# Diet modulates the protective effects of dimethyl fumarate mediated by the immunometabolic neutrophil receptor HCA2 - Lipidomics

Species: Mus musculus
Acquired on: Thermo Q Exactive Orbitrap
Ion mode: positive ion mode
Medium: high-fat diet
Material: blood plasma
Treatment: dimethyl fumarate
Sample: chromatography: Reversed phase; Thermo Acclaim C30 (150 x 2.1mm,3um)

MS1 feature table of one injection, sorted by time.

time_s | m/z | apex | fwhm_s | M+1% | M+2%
456 | 826.592 | 2.0e6 | 24 | - | -
456 | 1193.814 | 1.9e6 | 25 | 87 | -
456 | 1168.806 | 1.9e6 | 16 | - | -
456 | 1156.305 | 1.7e6 | 20 | 140 | -
456 | 1626.068 | 1.6e6 | 20 | 74 | -
456 | 1572.591 | 1.5e6 | 17 | - | -
456 | 1658.105 | 1.3e6 | 23 | 107 | -
456 | 1002.693 | 9.6e5 | 19 | 122 | -
456 | 1205.813 | 8.3e5 | 20 | - | -
459 | 803.602 | 9.2e6 | 14 | 37 | -
459 | 1609.097 | 7.2e6 | 20 | 102 | -
459 | 880.580 | 4.0e6 | 14 | 56 | -
459 | 1620.089 | 1.7e6 | 14 | - | -
459 | 1549.100 | 1.6e6 | 14 | - | -
459 | 1596.595 | 1.5e6 | 14 | 143 | -
459 | 1593.579 | 1.2e6 | 17 | - | -
459 | 1605.080 | 8.5e5 | 14 | - | -
459 | 1676.081 | 6.3e5 | 59 | 145 | -
462 | 896.534 | 7.2e6 | 20 | 49 | 17
462 | 1610.606 | 7.1e6 | 10 | - | -
462 | 1206.320 | 6.5e6 | 14 | 141 | -
462 | 1584.594 | 6.5e6 | 14 | 63 | -
462 | 1232.331 | 5.7e6 | 10 | - | -
462 | 844.520 | 5.2e6 | 20 | 40 | -
462 | 756.609 | 3.7e6 | 20 | 48 | -
462 | 738.503 | 3.7e6 | 20 | 46 | -
462 | 1181.314 | 3.6e6 | 17 | 148 | -
462 | 1231.329 | 3.5e6 | 17 | - | -
462 | 1644.093 | 3.2e6 | 10 | 50 | -
462 | 1652.079 | 3.1e6 | 20 | 150 | 47
462 | 1573.598 | 2.9e6 | 14 | - | -
462 | 1574.106 | 2.7e6 | 14 | - | -
462 | 1559.586 | 2.7e6 | 17 | - | -
462 | 1232.833 | 2.7e6 | 10 | - | -
462 | 1624.122 | 2.3e6 | 24 | - | -
462 | 1600.113 | 2.3e6 | 24 | - | -
462 | 788.518 | 2.2e6 | 14 | 67 | -
462 | 1220.341 | 2.1e6 | 10 | - | -
462 | 597.483 | 1.8e6 | 17 | - | -
462 | 1218.821 | 1.6e6 | 17 | 102 | -
